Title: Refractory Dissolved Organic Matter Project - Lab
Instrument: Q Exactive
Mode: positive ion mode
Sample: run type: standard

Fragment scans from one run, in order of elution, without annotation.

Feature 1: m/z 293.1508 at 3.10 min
249.159   1
261.122   11
275.138   7
293.151   100

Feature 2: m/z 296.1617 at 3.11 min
162.102   1
278.102   1
278.176   1
279.135   1
296.160   100

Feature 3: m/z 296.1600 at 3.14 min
162.102   1
278.175   1
279.135   1
296.160   100

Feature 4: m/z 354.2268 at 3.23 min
140.107   1
156.102   1
210.185   1
294.134   1
295.130   1
304.120   1
309.148   1
318.136   1
322.090   1
322.133   1
323.127   1
336.109   1
336.147   3
336.183   2
336.220   5
337.145   1
337.181   1
354.230   100

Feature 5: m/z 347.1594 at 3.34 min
241.098   1
315.133   54
347.163   100

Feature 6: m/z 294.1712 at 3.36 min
93.069   1
108.080   1
124.075   3
165.102   2
216.100   1
234.076   1
234.111   1
244.096   2
248.127   1
262.106   43
263.109   5
263.137   2
276.086   1
276.121   4
276.160   2
277.119   2
277.152   1
294.169   100

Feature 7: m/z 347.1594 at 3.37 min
315.133   36
347.161   100

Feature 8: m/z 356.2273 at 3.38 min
57.912   3
86.095   3
94.028   3
96.920   3
103.073   3
182.844   3
222.909   3
250.234   3
277.762   3
356.224   100

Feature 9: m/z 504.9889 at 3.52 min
52.066   51
65.038   48
70.041   40
172.143   45
176.145   43
357.671   46
385.859   44
396.281   43
437.242   100

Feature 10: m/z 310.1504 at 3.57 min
310.150   100
310.203   11
310.239   4

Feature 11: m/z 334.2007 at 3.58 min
316.191   1
334.201   100

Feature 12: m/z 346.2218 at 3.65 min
60.044   6
102.054   66
120.065   69
147.116   7
245.153   10
263.164   12
284.222   12
310.201   10
328.211   100

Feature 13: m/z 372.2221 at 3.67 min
50.064   1
101.059   1
104.908   1
105.050   1
117.054   1
118.075   1
123.996   1
125.873   1
140.978   1
354.183   1
372.219   100

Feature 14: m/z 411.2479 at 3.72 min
82.902   91
94.937   86
101.956   100
116.837   89
126.161   94
180.170   92
190.246   96
198.990   85

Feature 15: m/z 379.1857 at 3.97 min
315.133   2
347.159   60
361.176   1
379.187   100

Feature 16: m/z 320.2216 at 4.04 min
260.200   2
278.211   2
320.224   100

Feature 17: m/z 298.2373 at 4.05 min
198.112   10
199.115   1
224.164   1
238.179   1
254.190   1
266.101   1
280.190   6
281.193   1
298.237   100

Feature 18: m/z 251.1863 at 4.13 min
59.050   4
117.091   3
151.039   3
163.075   6
178.086   5
191.069   11
200.171   11
205.084   4
209.080   23
209.096   3
219.080   6
219.113   4
223.075   5
223.112   7
233.079   9
233.133   4
237.038   6
251.187   100

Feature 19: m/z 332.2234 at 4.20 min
99.044   1
245.176   1
332.221   100

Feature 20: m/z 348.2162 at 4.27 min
316.190   5
348.216   100

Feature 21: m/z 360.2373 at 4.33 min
60.044   2
102.055   35
103.058   2
120.065   33
133.101   2
147.117   4
159.116   2
189.127   2
199.148   2
217.158   3
227.143   2
233.153   2
245.153   4
263.164   3
324.216   4
342.227   26
343.230   8
360.240   100

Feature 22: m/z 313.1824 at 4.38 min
312.189   5
313.118   31
313.154   37
313.193   29
313.226   100

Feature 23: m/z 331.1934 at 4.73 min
81.069   3
93.069   3
95.085   3
107.085   3
121.064   3
121.100   3
123.116   5
129.073   5
135.079   3
163.075   3
173.132   8
176.106   3
177.109   3
181.085   2
187.148   4
195.101   3
331.197   100

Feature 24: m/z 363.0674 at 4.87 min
302.212   43
303.099   46
303.132   58
331.128   100
331.165   67
344.221   48
345.180   53
345.219   56
345.255   79

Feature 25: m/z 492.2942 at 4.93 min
84.081   5
112.075   5
114.091   32
124.076   9
138.091   33
140.107   9
166.122   7
180.138   5
208.133   8
226.142   16
233.116   17
251.126   57
283.169   6
317.177   6
343.192   9
361.199   12
456.272   20
474.284   100

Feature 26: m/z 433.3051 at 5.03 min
170.117   5
415.294   12
433.307   100

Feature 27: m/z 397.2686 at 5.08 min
379.258   22
397.269   100

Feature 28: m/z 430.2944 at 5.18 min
190.158   3
246.221   1
274.216   14
412.283   5
430.297   100

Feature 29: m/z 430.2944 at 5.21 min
190.159   4
274.216   17
412.284   9
430.299   100

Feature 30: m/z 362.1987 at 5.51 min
298.200   100
362.194   47

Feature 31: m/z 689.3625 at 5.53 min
176.106   62
177.110   12
206.117   8
216.101   2
234.112   7
601.346   36
602.349   28
603.354   6
689.362   100

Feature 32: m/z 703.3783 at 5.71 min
82.065   2
153.055   1
176.074   1
190.122   35
191.128   2
220.132   15
248.127   24
307.165   2
309.671   1
465.091   1
514.212   1
533.286   3
561.524   1
615.362   24
616.368   3
636.187   1
640.729   1
703.377   100

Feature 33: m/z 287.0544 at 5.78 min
219.112   1
255.116   1
271.203   1
287.055   100

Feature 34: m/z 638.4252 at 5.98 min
122.096   2
140.107   100
166.122   5
358.228   1
546.381   2
588.389   3
606.398   29
620.417   4
638.426   54

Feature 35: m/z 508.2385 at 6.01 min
68.897   1
105.009   1
124.077   1
156.101   17
193.931   1
314.123   1
348.255   2
356.072   1
366.218   7
368.218   6
384.229   16
386.227   17
410.252   2
416.197   2
428.261   2
472.218   24
490.229   100
508.240   65

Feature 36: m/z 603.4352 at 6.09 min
54.001   2
102.029   2
264.231   25
265.235   7
271.276   2
357.184   2
416.318   2
435.153   2
497.949   2
553.330   5
567.423   5
568.422   4
584.356   10
585.357   6
585.426   52
586.355   5
586.428   47
603.443   100

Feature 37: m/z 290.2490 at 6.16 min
138.127   11
290.247   100

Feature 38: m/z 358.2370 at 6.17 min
229.182   16
256.206   1
358.237   100

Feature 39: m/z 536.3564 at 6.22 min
110.096   24
154.122   2
190.932   1
218.755   1
264.195   1
320.215   1
346.273   1
364.287   2
365.838   1
430.330   5
448.340   27
470.060   1
492.370   2
500.336   4
508.331   1
518.346   33
527.998   1
536.362   100

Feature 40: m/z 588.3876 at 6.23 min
166.122   100
167.126   4
179.126   4
210.149   4
211.153   4
308.224   4
319.247   4
320.249   4
452.306   9
469.330   7
486.344   4
487.341   20
490.350   19
511.349   4
537.322   13
555.334   11
569.345   11
570.386   4

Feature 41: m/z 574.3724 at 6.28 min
84.915   1
119.047   1
120.132   1
122.095   2
193.988   1
225.741   1
239.180   1
257.257   1
327.881   1
386.834   2
530.988   1
556.366   3
556.796   1
574.377   100

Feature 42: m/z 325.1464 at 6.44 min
61.958   32
97.996   56
122.971   35
195.036   33
209.853   29
287.292   34
301.006   66
304.963   30
312.000   100
314.014   88

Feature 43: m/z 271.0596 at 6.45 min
140.868   1
211.109   1
217.063   1
227.048   2
243.114   1
246.045   1
251.049   4
255.043   1
259.054   2
265.066   2
271.058   100

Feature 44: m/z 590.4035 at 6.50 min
166.122   100
167.126   2
185.022   1
196.023   1
214.165   2
254.139   2
287.939   1
334.201   1
368.163   2
387.242   2
448.218   1
451.509   1
462.280   1
540.173   1
572.199   2
572.393   6
590.406   44

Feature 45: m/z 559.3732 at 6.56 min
114.091   5
168.138   3
178.122   4
182.117   4
196.132   7
214.144   5
250.181   4
268.190   4
300.233   2
318.242   6
336.252   9
464.315   5
482.323   8
500.341   4
523.352   8
527.201   3
541.361   35
559.377   100

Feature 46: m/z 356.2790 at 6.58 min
58.065   11
123.116   15
140.143   12
217.144   3
356.282   100

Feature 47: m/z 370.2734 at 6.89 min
370.273   100

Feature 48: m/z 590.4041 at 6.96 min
65.974   2
75.940   2
99.044   2
122.096   12
136.112   2
140.106   53
164.108   3
166.122   100
196.132   43
197.137   4
210.800   2
402.215   3
479.266   2
540.371   4
554.335   6
558.377   22
572.396   8
590.413   66

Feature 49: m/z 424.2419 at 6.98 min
119.085   1
343.250   2
354.242   4
391.222   9
392.216   100
393.219   10
424.242   18

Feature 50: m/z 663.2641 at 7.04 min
50.023   5
63.967   6
87.020   6
127.842   5
491.362   100
543.759   5
585.569   5
608.522   5
619.274   46
640.781   6

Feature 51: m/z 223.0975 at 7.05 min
187.053   15
189.069   13
193.064   28
195.116   15
203.049   52
211.053   27
217.064   100

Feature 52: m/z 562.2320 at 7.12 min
122.096   47
164.107   5
196.133   100
488.195   3
562.235   12

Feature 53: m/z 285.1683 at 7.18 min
179.070   2
197.132   1
211.111   1
211.148   1
221.080   1
225.091   2
225.111   2
225.129   3
225.166   3
229.121   1
239.143   1
243.137   1
253.107   2
257.114   1
257.152   2
267.139   2
267.174   1
285.167   100

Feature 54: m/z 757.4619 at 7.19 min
59.019   1
275.133   1
290.210   2
338.381   2
343.312   1
428.316   1
509.196   1
522.318   1
596.611   1
661.421   1
662.435   1
679.429   6
680.429   4
697.440   27
698.442   13
739.454   5
740.467   5
757.462   100

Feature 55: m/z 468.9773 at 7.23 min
169.013   5
174.067   11
175.075   5
186.015   2
300.972   1
324.062   1
326.951   1
342.072   1
468.976   100

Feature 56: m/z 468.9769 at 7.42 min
169.013   5
174.067   12
175.075   5
176.078   1
186.015   2
300.971   1
324.061   1
326.950   1
342.072   1
468.976   100

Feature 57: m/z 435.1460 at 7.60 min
238.999   3
264.007   1
277.015   1
305.011   2
335.094   1
336.042   1
337.036   6
338.043   2
347.183   1
361.108   1
375.120   2
375.182   1
391.210   1
402.127   1
403.122   5
403.174   1
404.124   1
435.149   100

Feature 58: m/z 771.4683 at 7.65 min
66.885   1
86.027   1
102.876   1
210.165   1
243.219   2
269.996   1
429.670   1
601.991   2
674.116   2
675.435   3
693.436   9
706.151   1
709.450   2
710.442   6
711.446   32
718.786   1
753.451   7
771.469   100

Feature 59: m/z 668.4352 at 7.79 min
156.101   4
210.185   2
238.179   5
284.223   2
294.208   2
312.216   5
426.339   2
444.343   4
462.361   2
500.370   9
501.375   4
518.381   35
519.385   11
536.392   86
537.395   30
541.348   2
650.433   3
668.435   100

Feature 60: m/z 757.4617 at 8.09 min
125.880   1
181.968   1
265.104   1
278.892   1
308.220   2
540.189   1
555.293   1
576.052   1
603.406   2
680.430   5
681.445   2
697.440   8
698.444   21
699.447   6
739.459   2
740.453   10
741.464   3
757.460   100
